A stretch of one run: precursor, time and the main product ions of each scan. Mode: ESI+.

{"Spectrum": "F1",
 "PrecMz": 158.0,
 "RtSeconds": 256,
 "data": [[139.0,100],[98.0,77],[116.9,73],[116.0,63],[116.0,51],[117.0,46],[125.0,45],[126.5,42],[56.4,40],[105.0,40],[134.0,40],[107.0,39],[89.0,36],[73.6,32],[102.0,31],[105.1,31],[117.9,31],[122.9,30],[123.0,30],[143.0,28],[115.0,27],[135.9,27],[120.9,25],[134.9,24],[90.0,23],[122.9,21],[121.0,18],[95.5,15]]}

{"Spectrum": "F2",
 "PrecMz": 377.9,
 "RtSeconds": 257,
 "data": [[346.9,100],[336.9,65],[264.4,48],[318.9,48],[327.9,48],[272.9,47],[290.9,47],[75.8,46],[253.9,46],[264.9,45],[80.8,44],[306.1,44],[230.9,43],[239.1,43],[319.9,43],[301.4,43],[234.9,42],[211.1,41],[309.9,41],[359.9,41],[213.0,40],[299.2,40],[291.4,38],[321.0,38],[364.9,38],[283.9,37],[338.6,37],[285.9,36]]}

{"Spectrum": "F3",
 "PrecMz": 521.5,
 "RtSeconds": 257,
 "data": [[442.5,100],[498.5,91],[424.5,49],[480.5,40],[437.1,33],[507.5,33],[386.5,31],[451.5,31],[499.0,31],[438.9,26],[124.1,21],[443.0,21],[424.5,20],[492.6,20],[144.1,20],[489.5,20],[359.4,19],[301.9,19],[474.4,19],[490.5,19],[444.1,18],[419.8,18],[387.9,18],[446.9,18],[506.3,18],[452.1,18],[481.0,18],[395.5,17]]}

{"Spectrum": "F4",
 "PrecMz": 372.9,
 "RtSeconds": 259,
 "data": [[318.9,100],[336.9,69],[346.9,68],[354.9,67],[347.9,35],[154.7,34],[248.6,34],[256.8,34],[319.9,32],[302.4,32],[319.5,31],[311.3,30],[364.9,30],[195.9,30],[336.4,30],[372.9,30],[194.0,29],[258.0,29],[277.9,29],[329.9,29],[275.9,28],[299.9,28],[373.2,28],[294.4,27],[327.9,27],[330.9,27],[178.8,27],[266.9,27]]}

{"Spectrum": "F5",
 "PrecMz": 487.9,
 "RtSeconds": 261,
 "data": [[392.8,100],[410.8,87],[428.9,74],[314.9,52],[332.9,41],[446.9,38],[350.9,37],[380.9,36],[277.2,35],[388.2,35],[375.8,32],[315.3,31],[393.8,31],[449.3,30],[301.9,29],[356.3,29],[395.8,29],[411.8,28],[272.8,26],[374.8,26],[395.9,26],[283.9,26],[366.9,26],[398.9,25],[446.8,25],[400.8,25],[412.8,25],[381.8,24]]}

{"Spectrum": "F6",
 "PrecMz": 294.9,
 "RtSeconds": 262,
 "data": [[140.9,100],[198.9,70],[177.9,65],[258.9,64],[212.9,54],[242.9,49],[279.9,41],[199.9,39],[159.9,39],[191.9,38],[252.4,37],[216.4,37],[251.9,36],[232.9,35],[168.6,35],[242.9,34],[252.4,33],[270.6,33],[186.9,32],[215.9,32],[243.9,32],[258.0,31],[276.9,31],[216.9,30],[223.9,30],[61.5,29],[230.9,29],[234.9,29]]}

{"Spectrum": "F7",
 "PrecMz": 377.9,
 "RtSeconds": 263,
 "data": [[263.9,100],[245.9,70],[309.9,67],[310.9,65],[233.9,63],[262.4,63],[281.2,63],[273.9,61],[299.2,60],[299.9,60],[303.9,60],[246.9,59],[295.2,59],[275.9,58],[267.8,57],[302.9,56],[220.9,55],[237.1,54],[243.9,54],[336.9,54],[105.1,53],[285.9,53],[281.5,52],[290.9,52],[127.0,51],[289.4,51],[243.9,49],[321.8,49]]}

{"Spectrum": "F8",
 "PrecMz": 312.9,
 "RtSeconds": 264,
 "data": [[258.9,100],[294.9,86],[276.9,84],[286.9,38],[287.9,33],[254.9,32],[278.9,26],[269.9,26],[236.8,24],[246.9,24],[216.9,23],[233.9,23],[234.9,23],[245.9,22],[165.1,21],[177.9,21],[211.5,21],[296.9,21],[227.9,20],[256.9,20],[288.9,20],[170.1,20],[228.8,20],[208.9,20],[260.9,20],[211.4,19],[232.9,19],[267.9,19]]}

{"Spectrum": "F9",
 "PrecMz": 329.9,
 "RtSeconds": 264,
 "data": [[290.9,100],[242.9,88],[272.9,75],[304.9,71],[140.1,70],[254.9,66],[299.9,64],[276.9,63],[237.9,57],[251.9,53],[313.7,53],[224.9,51],[256.9,51],[233.9,50],[249.9,49],[193.9,47],[273.4,47],[151.0,46],[327.2,46],[266.9,45],[246.9,44],[291.0,44],[300.4,44],[327.3,44],[144.0,43],[279.9,43],[281.9,43],[180.1,42]]}

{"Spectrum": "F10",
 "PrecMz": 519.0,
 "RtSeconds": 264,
 "data": [[442.5,100],[424.5,84],[498.5,70],[425.0,57],[395.5,40],[489.5,38],[386.5,35],[507.5,30],[329.9,26],[334.2,26],[384.1,26],[452.0,25],[447.6,24],[377.5,24],[378.5,24],[498.6,24],[451.5,23],[468.8,23],[456.1,23],[507.5,23],[180.1,23],[381.8,23],[390.2,22],[424.5,22],[480.5,21],[508.0,21],[330.5,20],[508.0,20]]}

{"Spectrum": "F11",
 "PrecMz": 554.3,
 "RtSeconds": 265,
 "data": [[184.1,100],[277.2,64],[451.5,46],[173.0,39],[211.6,39],[463.3,39],[404.5,36],[424.5,36],[67.6,34],[100.4,34],[215.1,34],[445.0,34],[446.9,34],[138.1,33],[102.7,32],[446.7,32],[395.5,32],[423.8,31],[424.8,31],[428.5,31],[448.8,31],[242.0,30],[295.2,30],[174.0,29],[369.2,29],[105.7,28],[229.9,28],[260.0,28]]}

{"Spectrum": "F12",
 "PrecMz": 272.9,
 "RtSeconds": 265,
 "data": [[198.9,100],[216.9,52],[235.0,36],[194.9,26],[215.9,24],[158.9,23],[95.6,18],[46.5,16],[230.9,16],[197.9,16],[199.1,16],[221.9,15],[207.9,14],[67.9,14],[170.0,14],[225.4,14],[244.1,14],[222.9,14],[210.9,13],[252.9,13],[127.0,13],[272.9,13],[108.6,13],[156.9,13],[113.7,13],[224.9,13],[250.9,13],[254.9,13]]}

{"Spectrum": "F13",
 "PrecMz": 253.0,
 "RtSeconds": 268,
 "data": [[198.9,100],[216.9,50],[234.9,39],[177.9,21],[199.9,19],[214.9,17],[194.9,17],[203.9,17],[140.9,16],[176.9,14],[211.9,13],[53.2,12],[146.9,12],[188.4,12],[204.0,12],[121.1,12],[146.0,11],[230.9,11],[47.8,11],[85.5,11],[253.0,11],[204.9,11],[179.0,11],[165.4,10],[200.9,10],[236.9,10],[158.0,10],[224.9,10]]}

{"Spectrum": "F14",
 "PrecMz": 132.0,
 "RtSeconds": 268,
 "data": [[116.9,100],[88.9,45],[92.2,45],[120.9,39],[116.0,38],[98.0,34],[118.9,26]]}

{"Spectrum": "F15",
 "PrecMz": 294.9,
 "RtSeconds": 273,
 "data": [[140.9,100],[174.9,64],[198.9,62],[215.9,58],[252.1,58],[138.1,56],[252.4,54],[211.4,53],[234.9,53],[224.9,52],[88.2,51],[96.9,51],[176.9,49],[214.9,49],[230.9,49],[240.0,48],[258.9,47],[294.9,47],[91.1,46],[260.9,46],[170.9,45],[243.9,45],[258.9,45],[63.7,44],[200.9,43],[259.9,43],[253.9,42],[273.9,42]]}

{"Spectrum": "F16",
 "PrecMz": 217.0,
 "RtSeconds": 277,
 "data": [[198.9,100],[216.9,48],[191.9,46],[182.9,44],[140.9,43],[175.0,32],[107.0,32],[178.9,31],[148.9,29],[143.9,28],[205.0,28],[184.9,27],[99.9,26],[164.9,25],[175.3,25],[194.9,25],[198.4,25],[157.9,24],[149.1,24],[166.9,24],[74.9,23],[146.9,23],[98.0,22],[141.1,22],[161.0,22],[173.9,22],[194.4,22],[121.0,21]]}

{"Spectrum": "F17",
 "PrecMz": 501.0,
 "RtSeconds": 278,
 "data": [[341.2,100],[384.0,40],[360.2,40],[189.0,37],[168.1,37],[322.1,35],[450.7,34],[160.1,34],[378.8,34],[359.2,33],[464.1,33],[481.0,33],[411.4,32],[71.3,31],[326.4,31],[329.9,31],[404.4,31],[450.6,31],[498.5,31],[450.2,30],[462.9,30],[120.0,30],[335.9,29],[462.3,29],[390.9,28],[402.6,28],[435.1,28],[332.1,28]]}

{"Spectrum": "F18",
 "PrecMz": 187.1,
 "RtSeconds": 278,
 "data": [[98.0,100],[121.0,91],[157.0,83],[139.0,79],[89.0,76],[154.0,76],[135.0,74],[107.0,72],[128.0,70],[169.0,70],[126.0,63],[127.0,63],[131.0,62],[66.6,61],[117.0,61],[89.5,60],[113.9,57],[181.0,57],[100.3,55],[123.1,55],[109.0,54],[134.0,54],[105.0,52],[121.9,52],[136.9,52],[99.0,51],[116.5,49],[123.0,49]]}

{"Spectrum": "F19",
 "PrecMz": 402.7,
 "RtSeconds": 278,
 "data": [[127.0,100],[356.9,45],[380.6,35],[319.9,33],[99.1,31],[347.9,30],[354.2,30],[258.9,29],[264.9,29],[322.8,29],[306.9,28],[366.9,28],[335.4,28],[367.9,28],[129.0,27],[331.4,27],[336.5,27],[328.9,26],[356.3,26],[340.4,26],[323.0,25],[350.9,25],[128.0,24],[278.9,24],[165.1,23],[232.9,23],[294.9,23],[320.9,23]]}

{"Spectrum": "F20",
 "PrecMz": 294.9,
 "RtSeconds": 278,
 "data": [[214.9,100],[276.9,69],[294.9,58],[232.9,53],[223.7,51],[144.0,46],[216.9,46],[260.0,44],[258.0,43],[208.5,41],[275.6,41],[284.9,40],[217.4,39],[265.9,39],[212.9,38],[225.4,36],[251.9,36],[151.1,35],[213.9,35],[224.9,35],[243.9,35],[254.4,35],[129.0,34],[226.9,34],[217.0,34],[242.9,34],[253.9,34],[194.9,33]]}

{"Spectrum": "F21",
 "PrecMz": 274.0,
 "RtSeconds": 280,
 "data": [[198.9,100],[235.0,37],[216.9,27],[217.9,24],[199.9,20],[176.9,18],[166.9,15],[194.9,14],[158.9,14],[180.9,13],[158.8,12],[205.9,12],[225.9,12],[208.9,12],[179.2,12],[212.9,11],[218.9,11],[142.6,11],[153.9,11],[155.1,11],[186.9,11],[196.4,11],[239.9,11],[122.8,11],[206.9,11],[222.9,11],[244.9,11],[250.9,11]]}

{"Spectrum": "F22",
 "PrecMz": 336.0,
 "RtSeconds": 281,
 "data": [[276.9,100],[289.6,49],[258.9,39],[299.9,37],[292.9,36],[168.5,35],[272.9,35],[253.4,34],[318.9,33],[280.6,32],[225.4,32],[234.3,32],[243.9,32],[280.9,32],[294.2,32],[262.6,31],[253.6,31],[290.9,29],[282.4,29],[235.1,28],[238.4,28],[271.6,28],[333.9,28],[232.2,28],[263.9,28],[307.9,27],[314.2,27],[142.0,26]]}

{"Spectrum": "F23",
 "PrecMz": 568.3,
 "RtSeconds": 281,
 "data": [[351.2,100],[277.2,81],[566.3,71],[352.2,45],[184.1,44],[389.4,34],[383.2,31],[383.2,31],[271.1,30],[441.6,30],[480.5,29],[553.0,29],[384.3,29],[518.2,29],[529.8,29],[154.0,28],[459.3,28],[514.8,28],[248.9,27],[420.8,27],[424.5,27],[489.5,27],[192.9,26],[308.9,26],[481.7,26],[513.7,26],[279.2,26],[461.0,26]]}

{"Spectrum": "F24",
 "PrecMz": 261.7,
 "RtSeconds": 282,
 "data": [[234.6,100],[216.9,89],[200.9,84],[244.9,67],[226.9,66],[219.0,61],[236.9,57],[244.2,57],[175.9,53],[197.6,52],[203.0,52],[204.6,50],[134.9,49],[164.9,49],[198.9,49],[218.6,49],[176.6,48],[202.0,48],[219.1,48],[228.8,48],[107.0,47],[198.1,47],[231.2,47],[234.9,47],[196.1,46],[167.1,45],[184.6,45],[117.4,45]]}

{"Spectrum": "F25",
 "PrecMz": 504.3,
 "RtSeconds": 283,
 "data": [[504.3,100],[162.0,21],[486.3,20],[401.8,15],[262.9,12],[341.2,12],[383.1,12],[332.9,11],[235.5,11],[291.1,11],[292.9,11],[304.2,11],[312.8,11],[179.0,11],[326.1,11],[433.9,11],[315.3,11],[355.6,11],[410.8,11],[143.0,10],[351.1,10],[380.8,10],[416.0,10],[143.0,10],[314.8,10],[407.8,10],[252.0,10],[378.8,10]]}

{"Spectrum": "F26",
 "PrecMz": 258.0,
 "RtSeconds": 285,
 "data": [[198.9,100],[216.9,78],[208.9,63],[235.0,61],[194.9,44],[199.9,39],[218.9,35],[230.9,35],[236.0,34],[128.9,31],[136.9,29],[160.0,28],[200.9,28],[253.0,28],[134.0,27],[125.0,26],[142.6,26],[56.7,26],[142.9,26],[157.0,26],[209.9,25],[239.9,25],[64.3,25],[249.0,25],[140.9,24],[192.1,24],[248.9,24],[223.9,24]]}

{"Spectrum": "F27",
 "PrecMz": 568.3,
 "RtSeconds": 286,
 "data": [[277.2,100],[351.2,40],[249.2,38],[184.1,33],[137.1,30],[278.2,27],[231.2,26],[352.2,24],[526.2,24],[383.2,23],[332.9,21],[87.2,18],[186.7,18],[420.3,18],[507.5,18],[150.1,17],[421.0,17],[531.9,17],[479.8,16],[429.8,16],[391.6,15],[395.5,15],[487.3,15],[140.1,15],[442.5,15],[221.2,15],[384.3,15],[412.3,15]]}

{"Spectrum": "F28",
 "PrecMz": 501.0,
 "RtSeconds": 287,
 "data": [[341.2,100],[411.6,52],[304.4,49],[169.1,47],[448.1,47],[462.9,47],[493.2,47],[385.3,45],[462.8,45],[418.6,45],[424.3,43],[420.3,42],[101.0,41],[168.1,41],[342.1,41],[212.2,40],[439.1,40],[130.0,40],[363.8,40],[420.0,40],[179.0,39],[302.9,39],[374.6,39],[440.3,39],[326.1,38],[394.7,38],[427.7,38],[428.2,38]]}

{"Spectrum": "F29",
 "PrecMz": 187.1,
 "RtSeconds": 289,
 "data": [[116.9,100],[107.5,37],[116.0,36],[132.9,36],[109.0,33],[164.0,33],[134.5,32],[50.7,31],[121.0,31],[98.0,31],[105.1,31],[122.9,31],[137.4,31],[158.0,29],[128.4,29],[80.2,28],[127.0,27],[101.9,26],[102.0,26],[139.0,26],[141.0,26],[153.1,26],[162.0,26],[169.1,26],[156.9,25],[157.0,25],[117.9,23],[156.5,22]]}

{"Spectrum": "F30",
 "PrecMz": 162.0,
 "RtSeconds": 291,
 "data": [[116.9,100],[89.0,88],[125.0,74],[134.0,72],[87.0,66],[121.0,43],[134.9,43],[89.5,38],[107.0,36],[132.9,36],[146.0,36],[136.9,36],[47.8,34],[126.0,34],[118.9,34],[70.7,32],[104.0,31],[98.0,31],[133.0,31],[102.0,30],[121.0,30],[139.0,30],[105.1,29],[138.9,29],[155.0,29],[112.0,29],[129.0,29],[133.9,29]]}

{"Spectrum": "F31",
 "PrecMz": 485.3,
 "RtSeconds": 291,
 "data": [[428.9,100],[446.9,100],[410.8,68],[350.9,65],[392.8,51],[404.1,46],[392.3,45],[302.6,43],[392.9,43],[447.9,43],[388.4,42],[311.4,41],[333.9,40],[446.9,40],[469.9,40],[411.9,40],[377.4,39],[440.3,39],[443.8,38],[401.8,37],[412.3,37],[333.8,36],[423.8,35],[427.9,35],[432.5,35],[167.1,34],[370.9,34],[383.3,34]]}

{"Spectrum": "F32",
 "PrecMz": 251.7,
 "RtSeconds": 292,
 "data": [[198.9,100],[216.9,72],[159.1,53],[235.0,49],[178.9,20],[194.9,20],[155.9,18],[222.9,18],[158.9,17],[194.9,17],[134.9,16],[205.1,15],[209.1,14],[138.1,14],[211.9,14],[74.4,13],[131.6,12],[145.4,12],[125.0,12],[190.1,12],[212.9,12],[231.7,12],[141.6,12],[136.9,12],[195.7,12],[196.2,12],[210.0,12],[103.1,11]]}

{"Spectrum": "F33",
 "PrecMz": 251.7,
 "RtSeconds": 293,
 "data": [[216.9,100],[198.9,90],[235.0,65],[194.9,31],[205.1,28],[199.9,27],[203.9,25],[173.9,22],[88.5,21],[192.0,20],[166.0,19],[194.5,19],[239.9,19],[162.9,18],[185.9,18],[209.1,18],[115.9,18],[200.9,18],[165.9,18],[176.9,18],[147.0,18],[211.9,18],[212.9,18],[178.5,17],[184.9,17],[229.9,17],[231.9,17],[236.0,17]]}

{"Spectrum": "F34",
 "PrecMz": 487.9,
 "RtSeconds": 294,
 "data": [[410.8,100],[392.8,85],[428.9,62],[393.8,54],[332.9,46],[374.8,41],[361.9,41],[314.8,37],[346.2,36],[429.8,36],[404.9,32],[411.8,31],[350.9,31],[361.9,31],[351.9,29],[140.1,27],[333.9,27],[303.9,26],[270.5,26],[216.1,24],[319.6,24],[398.8,24],[197.0,24],[342.9,24],[293.9,23],[162.0,23],[315.9,23],[198.1,22]]}

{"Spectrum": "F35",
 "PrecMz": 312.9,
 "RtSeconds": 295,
 "data": [[276.9,100],[258.9,88],[294.9,66],[245.9,59],[201.1,58],[259.9,55],[158.9,46],[219.1,40],[286.9,38],[183.1,36],[184.1,33],[192.9,33],[269.9,32],[222.9,31],[272.9,31],[243.4,30],[306.1,29],[216.9,28],[251.4,28],[237.1,28],[256.9,28],[246.9,27],[259.1,27],[290.9,27],[155.9,26],[250.9,26],[135.9,26],[295.2,26]]}

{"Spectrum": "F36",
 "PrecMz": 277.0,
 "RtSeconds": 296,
 "data": [[198.9,100],[235.0,81],[216.9,55],[194.9,31],[199.9,31],[134.9,22],[116.9,18],[213.0,15],[269.9,13],[218.9,13],[215.0,13],[253.0,12],[224.4,12],[262.8,12],[214.0,12],[66.2,11],[201.4,11],[61.1,11],[105.6,11],[122.5,11],[183.1,11],[218.9,11],[109.1,11],[230.9,10],[112.9,10],[200.9,10],[202.9,10],[225.4,10]]}

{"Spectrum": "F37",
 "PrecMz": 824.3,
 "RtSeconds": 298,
 "data": [[242.1,100],[693.2,23],[739.2,21],[80.7,20],[773.6,20],[520.3,20],[543.3,20],[620.3,19],[244.1,18],[717.6,17],[208.5,17],[556.3,17],[735.9,17],[735.3,16],[602.2,16],[697.1,15],[721.2,15],[598.7,14],[243.1,14],[335.1,14],[504.3,14],[214.1,14],[653.3,13],[809.7,13],[764.7,12],[415.7,12],[603.2,12],[818.2,12]]}

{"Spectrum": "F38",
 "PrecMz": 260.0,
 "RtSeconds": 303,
 "data": [[194.9,100],[198.9,86],[235.0,61],[200.9,46],[212.9,40],[216.6,38],[218.9,35],[201.0,33],[199.9,31],[99.2,30],[69.2,30],[216.9,30],[153.0,28],[214.9,28],[136.9,28],[198.8,28],[153.9,27],[202.9,27],[219.0,27],[258.0,26],[118.9,25],[180.9,25],[109.0,24],[251.9,24],[116.9,23],[117.5,23],[237.9,23],[140.9,23]]}

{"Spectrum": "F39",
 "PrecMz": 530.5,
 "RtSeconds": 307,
 "data": [[153.0,100],[452.8,93],[474.8,88],[430.8,79],[194.0,67],[451.5,65],[149.1,61],[321.5,60],[476.8,60],[507.8,59],[380.9,58],[342.9,55],[417.0,55],[433.9,54],[95.0,53],[258.9,52],[411.8,52],[460.8,52],[320.5,51],[340.9,51],[294.5,50],[343.3,50],[445.3,50],[506.8,50],[507.2,50],[215.7,49],[508.8,49],[116.1,48]]}

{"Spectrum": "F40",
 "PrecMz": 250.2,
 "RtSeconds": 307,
 "data": [[198.9,100],[216.9,65],[216.9,44],[234.9,38],[180.9,29],[195.9,27],[165.4,26],[164.0,23],[147.9,22],[164.9,22],[103.6,22],[146.9,21],[182.9,21],[127.9,21],[183.9,20],[187.9,20],[111.0,19],[155.9,19],[137.1,18],[148.9,18],[149.1,17],[142.2,17],[165.9,17],[89.0,16],[114.0,16],[128.1,16],[212.9,16],[157.4,16]]}

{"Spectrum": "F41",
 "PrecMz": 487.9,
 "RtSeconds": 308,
 "data": [[392.8,100],[428.9,69],[446.9,60],[350.9,45],[374.8,40],[410.9,38],[411.8,37],[333.9,36],[314.9,35],[368.9,33],[412.8,32],[394.5,29],[332.9,28],[381.9,27],[380.8,26],[327.2,26],[370.9,26],[393.8,25],[283.9,25],[254.9,24],[255.0,24],[334.0,24],[115.0,24],[336.9,24],[398.8,24],[488.3,24],[294.9,23],[411.9,23]]}

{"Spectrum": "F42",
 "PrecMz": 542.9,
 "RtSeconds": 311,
 "data": [[330.5,100],[169.0,68],[313.0,67],[368.5,60],[321.5,60],[332.9,57],[386.5,57],[368.5,53],[429.9,53],[410.8,52],[472.3,52],[201.4,51],[386.6,49],[457.8,49],[312.5,48],[433.5,48],[481.0,48],[151.0,47],[166.6,45],[314.5,45],[104.1,44],[434.0,44],[312.5,43],[454.8,42],[378.0,41],[392.8,41],[395.5,41],[403.8,40]]}

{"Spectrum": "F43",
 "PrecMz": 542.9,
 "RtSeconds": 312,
 "data": [[386.5,100],[312.5,85],[330.5,73],[339.5,71],[395.5,65],[395.5,64],[392.8,64],[442.5,64],[428.8,61],[480.5,52],[320.5,51],[95.0,50],[368.5,49],[410.8,44],[332.9,43],[424.5,42],[386.6,37],[260.9,36],[358.8,36],[385.8,35],[446.2,35],[208.9,34],[331.0,31],[451.5,31],[452.0,31],[360.9,31],[311.5,30],[424.7,30]]}

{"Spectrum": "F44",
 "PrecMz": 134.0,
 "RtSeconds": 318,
 "data": [[116.9,100],[107.0,28],[98.0,24],[117.0,19],[89.0,18],[45.2,16],[90.0,15],[134.0,15],[120.0,14],[125.0,14],[126.0,14],[116.0,14],[108.5,13],[53.1,13],[120.9,12],[47.8,12],[99.9,11],[113.4,11],[105.0,11],[92.8,10],[106.1,4],[107.8,4],[108.5,3]]}

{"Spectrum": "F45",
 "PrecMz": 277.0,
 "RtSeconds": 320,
 "data": [[198.9,100],[235.0,100],[216.9,46],[162.9,32],[218.0,19],[235.9,18],[180.9,15],[215.1,14],[92.9,13],[120.5,13],[244.4,13],[253.1,13],[216.1,13],[222.9,13],[199.9,13],[269.9,12],[194.9,12],[219.0,12],[231.9,12],[239.9,12],[133.9,12],[148.9,12],[200.9,12],[274.9,12],[134.9,11],[228.9,11],[140.9,11],[183.9,11]]}

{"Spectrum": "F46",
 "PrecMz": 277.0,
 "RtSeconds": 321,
 "data": [[198.9,100],[216.9,71],[235.0,68],[152.9,21],[208.9,21],[134.9,18],[181.0,18],[200.9,17],[199.9,17],[116.9,14],[180.9,14],[231.4,14],[123.1,14],[181.9,14],[185.0,14],[194.9,14],[176.9,13],[130.9,13],[216.9,13],[149.5,13],[188.9,13],[214.9,13],[166.9,12],[80.4,12],[191.9,12],[239.6,12],[175.0,12],[186.9,12]]}

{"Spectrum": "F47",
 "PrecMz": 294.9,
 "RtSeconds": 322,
 "data": [[214.9,100],[278.9,69],[224.9,64],[209.1,62],[170.9,55],[216.9,52],[146.6,44],[295.2,44],[202.5,40],[203.2,40],[259.2,40],[262.9,38],[276.9,38],[236.9,36],[252.2,36],[259.1,36],[186.9,34],[251.0,34],[139.1,34],[253.0,34],[186.9,33],[215.9,33],[219.9,33],[234.9,32],[258.9,32],[164.9,32],[225.0,31],[269.9,31]]}

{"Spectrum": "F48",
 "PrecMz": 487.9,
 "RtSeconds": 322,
 "data": [[410.8,100],[392.8,87],[350.9,72],[368.9,60],[184.1,59],[428.9,53],[412.9,48],[392.8,46],[393.8,44],[411.9,41],[194.1,40],[253.0,40],[311.0,39],[417.7,37],[439.1,37],[149.0,36],[156.0,36],[411.8,36],[333.8,36],[222.9,35],[366.8,35],[314.9,33],[171.1,31],[229.1,31],[395.2,31],[151.2,31],[73.8,30],[302.9,30]]}

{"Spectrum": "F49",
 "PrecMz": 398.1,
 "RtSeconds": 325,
 "data": [[196.0,100],[256.0,91],[287.1,77],[220.0,54],[247.0,54],[275.2,49],[275.1,44],[375.1,44],[184.0,39],[263.1,39],[354.9,38],[189.0,38],[159.5,36],[215.6,36],[224.1,34],[232.9,34],[211.0,33],[257.1,33],[395.9,33],[337.9,32],[163.0,32],[257.6,32],[291.0,32],[312.9,32],[344.6,32],[376.4,32],[389.9,32],[164.1,31]]}

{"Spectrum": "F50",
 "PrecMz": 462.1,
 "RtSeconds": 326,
 "data": [[459.3,100],[356.1,98],[356.6,74],[460.3,69],[375.6,67],[375.1,63],[338.1,61],[359.0,51],[275.1,50],[403.1,50],[245.1,49],[338.6,47],[325.5,46],[300.6,45],[349.0,44],[453.6,44],[256.0,43],[426.1,43],[231.1,42],[318.0,42],[374.8,42],[414.1,42],[418.1,42],[140.3,41],[367.1,40],[238.0,39],[376.1,39],[410.9,39]]}

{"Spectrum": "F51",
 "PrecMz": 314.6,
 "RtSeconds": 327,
 "data": [[276.9,100],[179.1,71],[294.9,44],[136.9,44],[193.0,37],[243.1,31],[241.0,28],[246.9,27],[180.9,26],[252.1,26],[234.9,26],[285.4,25],[163.0,25],[233.9,25],[291.9,25],[166.0,24],[245.9,24],[149.0,24],[258.9,24],[300.7,24],[121.0,24],[141.1,24],[211.0,23],[225.0,23],[273.9,23],[193.9,23],[259.9,23],[252.6,22]]}

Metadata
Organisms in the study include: Acropora yongei, Pocillopora damicornis, Bryopsis, Halimeda
MS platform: maXis
Method: maXis instrument
Data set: coral-algae laboratory interaction experiments
MassIVE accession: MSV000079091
